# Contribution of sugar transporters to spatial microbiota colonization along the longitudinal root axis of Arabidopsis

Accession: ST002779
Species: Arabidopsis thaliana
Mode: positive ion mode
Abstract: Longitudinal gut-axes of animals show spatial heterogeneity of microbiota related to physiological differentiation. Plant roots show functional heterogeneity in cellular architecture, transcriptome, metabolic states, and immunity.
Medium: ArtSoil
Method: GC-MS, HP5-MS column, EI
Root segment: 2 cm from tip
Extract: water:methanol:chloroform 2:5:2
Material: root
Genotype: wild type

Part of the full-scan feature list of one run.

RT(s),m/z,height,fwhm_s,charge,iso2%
668,131.031,1.2e4,3,-,-
668,66.021,4.4e3,3,-,-
668,114.035,2.7e3,2,-,-
668,214.065,1.2e4,2,1,-
668,121.533,5.7e3,2,-,-
668,72.037,5.3e3,3,-,-
668,154.064,4.6e3,2,-,-
668,93.539,3.4e3,2,-,-
668,150.048,3.2e3,3,-,-
668,86.049,2.8e3,2,-,-
668,115.001,2.0e3,3,-,-
668,91.052,2.0e3,5,-,-
668,140.049,1.2e4,3,-,-
668,112.055,5.5e3,2,-,-
668,141.053,3.3e3,2,-,-
668,155.072,3.0e3,2,-,-
668,107.537,2.7e3,2,-,-
668,228.115,2.3e3,2,-,-
668,159.076,2.7e3,2,-,-
668,237.109,2.6e3,2,-,-
668,283.141,2.0e3,1,1,-
669,81.066,2.4e3,3,-,-
669,283.144,2.0e3,1,1,-
669,61.009,1.5e4,2,1,7
669,82.063,6.0e3,2,-,-
669,110.093,2.8e3,2,-,-
669,67.049,2.7e3,3,-,-
669,124.108,2.0e3,2,-,-
669,94.062,5.2e3,2,-,-
669,97.085,2.6e3,2,-,-
669,240.091,2.2e3,2,-,-
669,254.106,3.1e3,2,-,-
669,139.081,3.5e3,2,-,-
669,248.106,2.0e3,2,-,-
670,186.053,6.7e3,2,1,-
670,276.100,5.9e3,2,1,-
670,173.082,2.2e3,2,-,-
672,133.043,5.1e3,1,-,-
672,130.054,5.0e3,2,-,-
672,68.048,2.1e3,2,-,-
672,86.040,1.6e4,2,1,-
672,216.081,1.1e4,2,1,13
672,100.055,9.1e3,2,-,-
672,246.126,7.9e3,2,-,-
672,142.065,7.2e3,2,-,-
672,143.051,6.2e3,2,-,-
672,172.092,5.6e3,2,-,-
672,147.169,4.1e3,2,1,-
672,221.079,3.9e3,2,-,-
672,158.069,3.4e3,2,-,-
672,146.078,2.4e3,1,-,-
672,117.046,2.3e3,2,-,-
672,247.123,2.2e3,2,-,-
672,102.069,2.0e3,2,-,-
672,341.009,2.1e3,2,-,-
673,71.084,2.4e3,2,-,-
675,127.108,3.9e3,2,-,-
675,252.071,3.7e3,2,-,-
676,97.099,1.3e4,2,1,-
676,173.095,1.3e4,2,-,-
676,155.102,1.3e4,2,-,-
676,117.034,9.5e3,2,-,-
676,156.083,6.7e3,1,-,-
676,83.048,5.9e3,2,-,-
676,143.049,5.4e3,2,-,-
676,159.079,5.2e3,2,1,6
676,213.125,5.0e3,2,1,-
676,69.068,4.9e3,2,-,-
676,139.108,4.2e3,2,1,-
676,231.135,4.0e3,2,-,-
676,111.114,4.0e3,2,1,-
676,174.096,3.0e3,2,-,-
676,99.077,2.7e3,2,-,-
676,115.108,2.7e3,2,-,-
676,157.067,9.6e3,2,-,-
676,109.098,5.5e3,2,-,-
676,229.156,4.5e3,2,-,-
676,245.150,3.8e3,2,-,-
676,83.080,3.2e3,2,-,-
676,131.083,2.8e3,2,-,-
676,69.028,2.0e3,1,-,-
676,199.066,3.3e3,2,-,-
677,171.072,1.4e4,2,1,-
677,100.019,7.3e3,2,1,6
677,329.131,3.8e3,2,-,-
677,156.080,5.0e3,4,-,-
677,189.081,2.1e3,2,-,-
679,155.096,2.4e3,4,-,-
680,207.114,3.8e3,2,-,-
680,278.198,1.8e4,2,1,7
680,91.052,2.3e3,2,-,-
680,221.078,7.8e3,2,1,13
680,355.059,2.3e3,2,-,-
680,281.042,2.2e3,10,-,-
680,179.084,2.0e3,1,-,-
680,341.008,2.4e3,3,1,-
681,120.077,2.1e3,2,-,-
681,117.035,3.1e3,1,-,-
682,130.065,2.0e3,2,-,-
683,239.049,6.3e3,2,1,9
